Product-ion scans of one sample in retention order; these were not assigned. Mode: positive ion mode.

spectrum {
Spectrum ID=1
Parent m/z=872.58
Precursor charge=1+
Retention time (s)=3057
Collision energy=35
m/z       Abund
===================
533.21    320
534.23    563
561.24    17
562.19    13
592.33    130
593.27    690
594.26    1000
812.53    13
}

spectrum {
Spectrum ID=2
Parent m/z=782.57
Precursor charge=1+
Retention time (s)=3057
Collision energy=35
m/z       Abund
===================
292.08    147
293.47    233
307.27    183
331.27    237
335.67    171
495.05    300
497.66    470
500.43    1000
501.36    183
502.49    530
504.29    533
520.22    446
522.55    180
733.24    187
}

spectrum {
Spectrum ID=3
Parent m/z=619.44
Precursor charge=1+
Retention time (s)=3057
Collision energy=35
m/z       Abund
===================
221.14    185
299.44    125
352.18    196
353.29    282
407.20    114
473.20    150
526.47    176
527.41    423
539.24    437
561.26    106
583.37    285
587.13    123
600.66    302
601.39    1000
}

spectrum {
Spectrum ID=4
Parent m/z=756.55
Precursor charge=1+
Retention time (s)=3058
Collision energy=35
m/z       Abund
===================
433.97    459
476.27    250
478.43    441
496.38    254
500.45    1000
501.37    184
547.93    377
573.45    227
599.15    170
601.39    277
603.18    160
688.82    219
697.70    201
739.48    585
}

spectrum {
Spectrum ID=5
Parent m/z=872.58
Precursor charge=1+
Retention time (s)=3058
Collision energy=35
m/z       Abund
===================
533.24    411
534.26    571
561.37    19
562.30    27
592.25    110
593.28    748
594.26    1000
812.70    11
}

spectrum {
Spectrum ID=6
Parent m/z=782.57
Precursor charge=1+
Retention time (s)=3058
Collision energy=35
m/z       Abund
===================
360.41    569
387.31    313
500.44    1000
502.40    693
505.44    258
522.35    260
533.52    290
554.03    732
641.53    281
642.82    391
649.62    508
709.39    275
760.94    422
765.61    309
}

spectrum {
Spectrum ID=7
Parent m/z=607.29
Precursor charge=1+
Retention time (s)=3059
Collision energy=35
m/z       Abund
===================
395.24    103
473.36    11
515.27    12
547.24    1000
548.24    149
575.27    66
578.23    10
579.20    20
}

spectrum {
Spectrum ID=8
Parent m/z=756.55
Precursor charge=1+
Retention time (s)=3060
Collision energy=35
m/z       Abund
===================
255.44    186
317.04    105
347.15    188
418.69    178
478.27    394
496.12    326
500.29    1000
530.36    190
600.44    128
639.44    304
697.37    159
711.25    415
738.41    222
740.68    480
}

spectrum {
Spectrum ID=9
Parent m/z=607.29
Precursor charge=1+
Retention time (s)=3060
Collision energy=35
m/z       Abund
===================
395.24    59
461.22    11
473.27    15
515.28    10
547.22    1000
548.21    183
575.23    63
576.28    11
579.25    25
}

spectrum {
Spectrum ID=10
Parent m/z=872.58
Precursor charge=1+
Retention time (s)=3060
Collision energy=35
m/z       Abund
===================
533.27    388
534.26    560
561.22    18
562.32    21
592.26    106
593.24    734
594.26    1000
812.60    15
}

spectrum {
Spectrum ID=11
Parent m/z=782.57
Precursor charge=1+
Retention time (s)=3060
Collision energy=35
m/z       Abund
===================
335.04    361
337.40    229
435.63    402
499.73    195
502.52    303
504.42    387
520.26    407
522.45    1000
553.82    319
577.60    190
599.54    483
641.06    381
670.60    236
764.33    365
}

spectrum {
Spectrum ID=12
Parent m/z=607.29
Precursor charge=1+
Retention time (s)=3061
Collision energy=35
m/z       Abund
===================
395.19    64
473.22    17
515.27    16
547.31    1000
548.28    165
575.26    62
576.30    11
578.24    11
579.26    22
}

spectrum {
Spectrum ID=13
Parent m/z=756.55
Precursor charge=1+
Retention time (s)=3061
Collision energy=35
m/z       Abund
===================
475.21    91
478.51    363
496.35    503
500.43    1000
501.33    102
548.98    157
573.36    87
599.38    250
600.40    202
639.66    127
644.73    118
709.84    163
739.56    283
740.53    158
}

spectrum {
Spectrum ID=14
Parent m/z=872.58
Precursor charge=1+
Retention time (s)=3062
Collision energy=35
m/z       Abund
===================
533.27    432
534.28    615
561.20    14
562.29    14
592.31    113
593.35    849
594.31    1000
812.67    12
}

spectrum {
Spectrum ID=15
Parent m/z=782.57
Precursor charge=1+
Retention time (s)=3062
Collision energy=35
m/z       Abund
===================
317.38    466
347.37    372
402.24    361
443.91    459
461.34    355
500.16    502
502.31    504
504.38    1000
552.25    591
587.31    389
589.54    405
601.59    338
641.27    342
763.90    387
}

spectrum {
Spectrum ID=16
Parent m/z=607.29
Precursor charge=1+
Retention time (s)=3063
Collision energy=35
m/z       Abund
===================
395.23    33
473.27    16
515.15    13
547.26    1000
548.24    174
575.26    57
576.24    12
579.26    25
}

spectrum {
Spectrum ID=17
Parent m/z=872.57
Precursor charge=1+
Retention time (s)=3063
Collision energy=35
m/z       Abund
===================
533.23    387
534.23    640
561.36    15
562.39    24
592.42    132
593.29    774
594.27    1000
812.67    14
}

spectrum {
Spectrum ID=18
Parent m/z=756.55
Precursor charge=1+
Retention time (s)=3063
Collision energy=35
m/z       Abund
===================
337.25    302
357.40    279
379.23    280
478.45    424
496.38    1000
500.43    635
501.51    446
503.36    315
518.10    345
520.11    288
599.35    372
601.29    280
710.41    469
739.39    408
}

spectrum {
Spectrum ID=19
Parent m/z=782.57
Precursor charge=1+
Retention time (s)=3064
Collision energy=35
m/z       Abund
===================
261.17    400
367.31    302
455.26    190
470.47    171
500.62    410
502.43    389
504.37    349
518.47    601
520.31    379
544.59    356
553.70    494
665.59    214
692.19    1000
764.46    180
}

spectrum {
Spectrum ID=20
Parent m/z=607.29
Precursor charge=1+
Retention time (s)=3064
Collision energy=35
m/z       Abund
===================
395.25    20
461.29    11
473.30    15
515.34    12
547.23    1000
548.29    162
575.23    55
578.30    10
579.36    27
}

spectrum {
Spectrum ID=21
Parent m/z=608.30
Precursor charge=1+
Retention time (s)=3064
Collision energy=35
m/z       Abund
===================
396.32    11
474.27    14
516.30    15
547.26    157
548.27    1000
549.27    78
575.38    10
576.29    54
579.42    13
580.33    24
}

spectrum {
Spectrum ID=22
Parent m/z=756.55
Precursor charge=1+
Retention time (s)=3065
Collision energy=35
m/z       Abund
===================
316.99    224
397.40    321
478.36    1000
496.13    708
500.33    698
501.35    156
537.31    582
599.31    272
600.75    334
601.65    292
608.70    205
708.43    281
740.18    511
741.69    278
}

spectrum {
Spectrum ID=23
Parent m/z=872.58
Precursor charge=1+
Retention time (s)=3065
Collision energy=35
m/z       Abund
===================
520.36    11
533.28    364
534.32    530
561.34    11
562.34    14
592.45    131
593.33    693
594.36    1000
812.49    17
}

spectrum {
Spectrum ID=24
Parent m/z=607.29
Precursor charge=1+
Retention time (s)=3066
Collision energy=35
m/z       Abund
===================
395.33    12
473.31    16
515.23    14
547.23    1000
548.25    183
575.22    60
576.15    11
579.34    21
}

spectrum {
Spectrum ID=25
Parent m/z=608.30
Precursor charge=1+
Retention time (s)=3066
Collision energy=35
m/z       Abund
===================
462.31    11
474.23    12
516.28    10
547.34    123
548.31    1000
549.28    84
576.29    62
579.28    12
580.40    17
}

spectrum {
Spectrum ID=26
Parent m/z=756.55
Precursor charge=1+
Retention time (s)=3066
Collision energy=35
m/z       Abund
===================
397.22    244
478.38    1000
496.33    512
500.40    782
501.31    446
504.41    234
573.67    213
596.36    204
599.38    646
600.62    536
643.39    230
738.00    245
739.53    419
740.45    448
}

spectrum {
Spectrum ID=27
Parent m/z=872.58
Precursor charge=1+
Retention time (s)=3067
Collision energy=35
m/z       Abund
===================
533.24    343
534.24    586
561.28    18
562.36    21
592.23    102
593.30    764
594.28    1000
}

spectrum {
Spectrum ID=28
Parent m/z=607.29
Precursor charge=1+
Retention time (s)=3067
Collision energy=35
m/z       Abund
===================
461.27    12
473.37    16
515.21    17
547.26    1000
548.34    136
575.22    59
578.20    11
579.28    22
}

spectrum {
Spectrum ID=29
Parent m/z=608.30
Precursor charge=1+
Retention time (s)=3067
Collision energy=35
m/z       Abund
===================
474.33    16
516.25    11
547.42    208
548.34    1000
549.30    69
575.70    30
576.31    35
580.35    28
}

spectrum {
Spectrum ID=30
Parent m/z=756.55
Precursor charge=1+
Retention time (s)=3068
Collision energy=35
m/z       Abund
===================
478.36    281
496.42    1000
500.25    886
501.16    997
573.33    315
575.45    224
599.49    495
600.54    562
606.44    147
613.83    148
691.32    138
736.40    492
740.04    752
741.40    179
}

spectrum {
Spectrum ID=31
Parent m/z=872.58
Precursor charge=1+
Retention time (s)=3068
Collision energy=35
m/z       Abund
===================
533.25    435
534.26    591
561.29    14
562.22    19
592.35    154
593.32    845
594.37    1000
812.66    12
}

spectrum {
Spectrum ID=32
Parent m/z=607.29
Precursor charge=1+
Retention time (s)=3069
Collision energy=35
m/z       Abund
===================
461.36    13
473.36    17
515.31    16
547.26    1000
548.27    170
575.23    72
576.27    10
578.16    11
579.22    22
}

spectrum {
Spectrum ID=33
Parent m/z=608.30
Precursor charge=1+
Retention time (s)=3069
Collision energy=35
m/z       Abund
===================
462.31    10
474.50    15
516.24    21
547.40    193
548.24    1000
549.24    75
576.27    55
580.28    24
}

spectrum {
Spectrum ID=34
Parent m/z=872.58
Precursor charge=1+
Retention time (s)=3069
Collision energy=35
m/z       Abund
===================
533.29    394
534.37    603
561.32    12
562.26    23
592.36    141
593.30    677
594.28    1000
812.52    12
}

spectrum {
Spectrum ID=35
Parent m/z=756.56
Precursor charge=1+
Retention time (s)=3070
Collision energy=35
m/z       Abund
===================
397.83    197
478.34    392
491.30    183
496.27    218
500.31    1000
501.68    122
502.44    122
519.36    151
549.47    209
599.52    422
615.35    161
616.69    279
739.51    136
740.50    210
}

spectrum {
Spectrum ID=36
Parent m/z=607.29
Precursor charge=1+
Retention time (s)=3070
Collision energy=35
m/z       Abund
===================
473.12    16
515.29    15
547.26    1000
548.39    162
575.25    56
576.29    14
578.46    12
579.30    32
}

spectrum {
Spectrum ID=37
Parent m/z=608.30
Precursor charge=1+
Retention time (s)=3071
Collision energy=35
m/z       Abund
===================
474.31    12
516.12    15
547.52    160
548.33    1000
549.31    74
576.25    57
580.34    23
}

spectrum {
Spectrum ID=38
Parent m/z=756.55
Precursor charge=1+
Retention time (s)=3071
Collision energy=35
m/z       Abund
===================
286.47    183
316.88    102
478.45    358
496.35    1000
500.43    219
538.42    111
549.64    304
573.40    120
594.18    175
599.47    240
600.27    249
601.09    178
661.43    201
740.61    138
}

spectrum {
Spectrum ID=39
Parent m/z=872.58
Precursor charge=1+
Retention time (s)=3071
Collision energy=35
m/z       Abund
===================
533.30    386
534.29    615
561.34    12
562.31    27
592.48    159
593.33    690
594.29    1000
}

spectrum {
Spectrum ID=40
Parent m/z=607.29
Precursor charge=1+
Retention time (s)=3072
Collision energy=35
m/z       Abund
===================
473.25    13
515.24    12
547.28    1000
548.32    156
575.26    64
579.20    19
}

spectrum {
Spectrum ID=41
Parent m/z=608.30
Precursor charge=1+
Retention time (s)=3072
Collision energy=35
m/z       Abund
===================
474.33    15
516.24    12
547.45    184
548.34    1000
549.38    72
575.68    18
576.31    57
579.33    14
580.27    27
}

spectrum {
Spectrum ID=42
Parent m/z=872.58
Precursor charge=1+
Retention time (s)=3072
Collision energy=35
m/z       Abund
===================
533.27    385
534.25    510
561.51    23
562.35    20
592.47    146
593.33    727
594.34    1000
812.46    12
}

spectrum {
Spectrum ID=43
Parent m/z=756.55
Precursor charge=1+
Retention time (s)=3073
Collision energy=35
m/z       Abund
===================
313.45    349
317.32    801
478.27    1000
496.05    642
500.51    656
501.29    421
599.40    337
601.27    401
664.60    242
710.48    235
734.89    257
736.33    297
739.48    881
740.79    275
}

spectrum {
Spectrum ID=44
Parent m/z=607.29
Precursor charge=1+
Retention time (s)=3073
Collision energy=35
m/z       Abund
===================
473.35    14
515.24    16
547.26    1000
548.25    148
575.20    57
579.29    25
}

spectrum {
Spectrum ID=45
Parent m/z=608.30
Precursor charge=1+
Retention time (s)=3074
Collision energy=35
m/z       Abund
===================
516.24    11
548.20    1000
549.22    91
576.20    56
579.23    12
580.41    19
}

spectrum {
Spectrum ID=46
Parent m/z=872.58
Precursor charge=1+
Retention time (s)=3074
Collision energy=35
m/z       Abund
===================
533.26    394
534.26    570
561.31    17
562.37    18
592.26    104
593.29    756
594.26    1000
}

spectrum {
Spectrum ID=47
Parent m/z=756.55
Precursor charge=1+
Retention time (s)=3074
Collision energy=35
m/z       Abund
===================
258.12    511
424.50    279
478.07    670
496.33    931
500.58    941
501.47    547
502.35    531
573.59    302
600.56    603
673.26    274
695.30    354
710.45    415
739.53    1000
740.53    352
}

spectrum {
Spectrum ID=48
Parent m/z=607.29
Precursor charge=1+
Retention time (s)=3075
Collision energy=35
m/z       Abund
===================
461.29    12
473.25    18
515.28    14
547.26    1000
548.31    167
575.23    64
579.30    28
}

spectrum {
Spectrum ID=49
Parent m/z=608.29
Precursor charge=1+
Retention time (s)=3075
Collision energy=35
m/z       Abund
===================
462.33    11
474.27    13
516.17    17
547.51    198
548.31    1000
549.25    92
575.65    12
576.30    47
579.11    14
580.26    32
}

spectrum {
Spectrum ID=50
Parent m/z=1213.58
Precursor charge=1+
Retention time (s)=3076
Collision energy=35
m/z       Abund
===================
583.20    292
613.24    484
829.74    1000
988.28    100
1041.37   238
1077.68   653
1121.69   621
}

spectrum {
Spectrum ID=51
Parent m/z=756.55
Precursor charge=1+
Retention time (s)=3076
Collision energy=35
m/z       Abund
===================
369.36    250
404.52    236
478.42    1000
496.13    289
500.48    925
501.39    571
549.74    336
600.54    426
601.69    596
628.42    718
696.52    307
739.57    687
740.40    462
741.01    256
}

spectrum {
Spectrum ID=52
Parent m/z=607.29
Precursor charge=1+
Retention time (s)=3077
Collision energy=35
m/z       Abund
===================
473.33    18
515.28    15
547.25    1000
548.36    152
575.20    56
579.33    27
}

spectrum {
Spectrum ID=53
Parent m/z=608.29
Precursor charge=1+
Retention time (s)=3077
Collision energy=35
m/z       Abund
===================
474.23    18
516.16    12
548.19    1000
549.27    83
576.15    61
580.36    25
}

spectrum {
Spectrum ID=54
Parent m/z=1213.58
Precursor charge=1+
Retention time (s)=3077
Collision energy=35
m/z       Abund
===================
519.36    351
1167.36   755
1169.65   1000
}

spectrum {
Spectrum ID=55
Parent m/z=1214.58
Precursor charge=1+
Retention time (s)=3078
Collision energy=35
m/z       Abund
===================
935.96    334
1075.29   412
1122.80   1000
}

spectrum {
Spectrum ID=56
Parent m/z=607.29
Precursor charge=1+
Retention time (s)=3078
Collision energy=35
m/z       Abund
===================
473.23    14
515.26    14
547.27    1000
548.28    165
575.22    45
576.32    13
579.23    32
}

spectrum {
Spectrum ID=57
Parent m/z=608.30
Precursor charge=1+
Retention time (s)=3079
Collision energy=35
m/z       Abund
===================
474.30    17
516.33    11
547.44    199
548.30    1000
549.31    76
575.52    11
576.39    57
579.22    12
580.26    25
}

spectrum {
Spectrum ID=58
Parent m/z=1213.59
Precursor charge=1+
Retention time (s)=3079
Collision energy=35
m/z       Abund
===================
502.10    356
556.32    324
565.60    645
680.54    538
742.41    171
829.56    1000
1121.74   161
}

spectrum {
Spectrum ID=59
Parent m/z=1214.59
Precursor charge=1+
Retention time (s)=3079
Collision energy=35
m/z       Abund
===================
427.25    521
583.37    1000
1059.54   943
1122.81   219
}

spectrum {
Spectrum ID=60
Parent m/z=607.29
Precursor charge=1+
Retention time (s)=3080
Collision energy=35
m/z       Abund
===================
473.33    15
515.13    16
547.31    1000
548.37    192
575.26    63
576.17    14
579.39    24
}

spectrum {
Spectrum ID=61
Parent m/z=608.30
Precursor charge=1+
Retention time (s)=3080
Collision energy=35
m/z       Abund
===================
474.26    17
516.21    12
547.31    226
548.30    1000
549.31    86
575.38    14
576.24    60
579.26    13
580.29    25
}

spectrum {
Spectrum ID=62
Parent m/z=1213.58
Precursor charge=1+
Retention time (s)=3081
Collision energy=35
m/z       Abund
===================
1076.21   611
1121.72   1000
1194.83   663
}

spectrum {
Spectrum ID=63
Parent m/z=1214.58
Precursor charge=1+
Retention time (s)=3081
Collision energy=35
m/z       Abund
===================
1066.10   1000
1122.82   733
1171.03   230
}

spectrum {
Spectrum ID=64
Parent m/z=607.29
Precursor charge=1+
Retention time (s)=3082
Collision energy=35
m/z       Abund
===================
461.37    10
473.23    20
515.16    19
547.27    1000
548.32    192
575.29    53
576.41    14
579.42    25
}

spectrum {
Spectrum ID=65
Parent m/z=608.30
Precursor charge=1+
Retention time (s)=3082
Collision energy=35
m/z       Abund
===================
474.26    14
547.27    111
548.28    1000
549.29    85
576.19    64
579.23    12
580.26    29
}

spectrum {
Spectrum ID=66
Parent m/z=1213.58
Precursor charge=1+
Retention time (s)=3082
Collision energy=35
m/z       Abund
===================
583.16    74
759.53    67
872.41    1000
}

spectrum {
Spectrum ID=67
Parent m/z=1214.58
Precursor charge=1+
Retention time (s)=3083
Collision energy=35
m/z       Abund
===================
669.32    593
680.47    96
716.91    247
813.04    457
829.84    1000
849.21    669
1156.66   136
1196.41   259
}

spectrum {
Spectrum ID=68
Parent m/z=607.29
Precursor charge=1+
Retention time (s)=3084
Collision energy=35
m/z       Abund
===================
461.36    12
473.22    15
547.25    1000
548.31    139
575.25    61
579.25    24
}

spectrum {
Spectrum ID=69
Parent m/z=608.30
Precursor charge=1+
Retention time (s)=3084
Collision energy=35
m/z       Abund
===================
474.21    15
516.32    14
547.48    148
548.30    1000
549.25    91
576.29    56
580.27    26
}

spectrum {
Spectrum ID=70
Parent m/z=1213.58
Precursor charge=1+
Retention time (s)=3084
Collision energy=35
m/z       Abund
===================
756.48    84
1009.49   353
1079.65   695
1081.57   82
1194.81   1000
}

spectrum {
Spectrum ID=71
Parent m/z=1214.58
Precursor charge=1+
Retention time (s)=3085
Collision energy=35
m/z       Abund
===================
513.24    207
637.33    115
829.44    1000
1104.36   72
1121.68   89
1122.88   60
1168.90   86
}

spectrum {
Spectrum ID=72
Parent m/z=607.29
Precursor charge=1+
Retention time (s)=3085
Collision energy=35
m/z       Abund
===================
461.34    10
473.32    14
515.23    12
547.27    1000
548.25    168
575.21    60
576.42    11
579.31    28
}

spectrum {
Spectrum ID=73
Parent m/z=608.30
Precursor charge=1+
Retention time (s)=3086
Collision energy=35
m/z       Abund
===================
474.27    17
516.25    13
547.47    222
548.28    1000
549.34    71
575.39    11
576.25    69
579.39    13
580.39    22
}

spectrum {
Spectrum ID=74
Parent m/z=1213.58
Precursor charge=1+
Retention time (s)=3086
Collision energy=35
m/z       Abund
===================
1195.07   1000
}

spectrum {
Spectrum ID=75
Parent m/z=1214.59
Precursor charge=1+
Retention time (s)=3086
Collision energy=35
m/z       Abund
===================
830.43    1000
934.77    394
}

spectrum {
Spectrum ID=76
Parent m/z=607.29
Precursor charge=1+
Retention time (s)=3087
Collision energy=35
m/z       Abund
===================
473.33    12
515.28    15
547.26    1000
548.31    168
575.22    52
576.28    11
579.27    27
}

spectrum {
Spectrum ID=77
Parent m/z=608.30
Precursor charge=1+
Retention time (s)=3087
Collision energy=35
m/z       Abund
===================
462.36    11
474.30    18
516.23    16
547.53    326
548.34    1000
549.32    73
575.27    17
576.24    68
579.32    14
580.28    27
}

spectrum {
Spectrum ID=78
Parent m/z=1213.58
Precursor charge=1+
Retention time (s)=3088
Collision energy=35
m/z       Abund
===================
575.38    449
987.81    852
1198.86   1000
}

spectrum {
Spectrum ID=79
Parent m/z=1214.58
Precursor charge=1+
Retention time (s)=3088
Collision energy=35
m/z       Abund
===================
830.50    160
913.26    277
976.39    724
1122.29   1000
1128.88   288
1156.82   353
1168.12   158
}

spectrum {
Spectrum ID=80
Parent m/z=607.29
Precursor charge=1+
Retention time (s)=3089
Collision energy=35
m/z       Abund
===================
473.26    15
515.16    15
547.30    1000
548.29    143
575.26    50
576.39    12
579.31    26
}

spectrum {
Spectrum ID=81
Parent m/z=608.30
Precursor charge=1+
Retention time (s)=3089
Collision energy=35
m/z       Abund
===================
462.34    12
474.26    15
516.24    15
547.50    224
548.29    1000
549.31    100
576.23    61
579.25    11
580.29    27
}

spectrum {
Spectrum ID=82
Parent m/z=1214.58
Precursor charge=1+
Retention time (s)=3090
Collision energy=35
m/z       Abund
===================
707.37    729
829.68    576
932.67    563
962.82    497
982.45    614
1122.53   251
1196.22   1000
1209.39   714
}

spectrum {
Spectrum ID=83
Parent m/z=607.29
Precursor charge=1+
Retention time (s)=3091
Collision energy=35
m/z       Abund
===================
473.34    14
515.27    17
547.29    1000
548.37    173
575.28    50
578.69    12
579.44    28
}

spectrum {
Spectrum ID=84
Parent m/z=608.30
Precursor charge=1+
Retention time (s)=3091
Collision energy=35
m/z       Abund
===================
474.26    17
547.49    241
548.30    1000
549.24    94
575.27    11
576.23    70
579.23    13
580.39    26
}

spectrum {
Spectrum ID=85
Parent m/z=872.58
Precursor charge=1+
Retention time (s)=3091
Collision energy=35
m/z       Abund
===================
533.30    398
534.28    591
561.28    14
562.20    20
592.38    147
593.34    739
594.27    1000
812.58    12
}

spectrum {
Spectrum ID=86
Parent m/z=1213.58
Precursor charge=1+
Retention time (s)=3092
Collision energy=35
m/z       Abund
===================
613.67    1000
665.80    675
1121.28   654
}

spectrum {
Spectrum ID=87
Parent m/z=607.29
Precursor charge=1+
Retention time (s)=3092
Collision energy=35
m/z       Abund
===================
473.23    18
515.28    12
547.27    1000
548.28    164
575.26    56
579.37    26
}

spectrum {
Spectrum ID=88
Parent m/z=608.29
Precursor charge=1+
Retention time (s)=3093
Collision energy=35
m/z       Abund
===================
474.23    18
516.33    14
547.52    126
548.31    1000
549.21    83
576.25    65
578.97    17
580.32    21
}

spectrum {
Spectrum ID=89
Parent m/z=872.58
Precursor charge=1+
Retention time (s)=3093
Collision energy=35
m/z       Abund
===================
533.25    416
534.29    581
561.23    17
562.12    14
592.40    136
593.30    772
594.27    1000
812.52    14
}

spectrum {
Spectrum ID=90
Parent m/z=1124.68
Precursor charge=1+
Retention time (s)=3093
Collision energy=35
m/z       Abund
===================
864.51    17
899.50    14
995.54    62
1038.65   36
1062.63   12
1066.48   1000
1067.52   12
1096.71   28
1106.56   239
}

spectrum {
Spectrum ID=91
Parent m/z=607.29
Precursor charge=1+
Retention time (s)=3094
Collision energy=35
m/z       Abund
===================
473.29    13
515.24    13
547.27    1000
548.36    166
575.25    51
576.30    10
579.32    19
}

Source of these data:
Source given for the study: Spinacia oleracea
Instrument: LTQ-FT (Thermo Fisher Scientific)
Sample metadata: organism: Spinacia oleracea; tissue: leaf; cultivar: Wasesaradaakari
Dataset: Comparison of leaf metabolites among spinach varieties
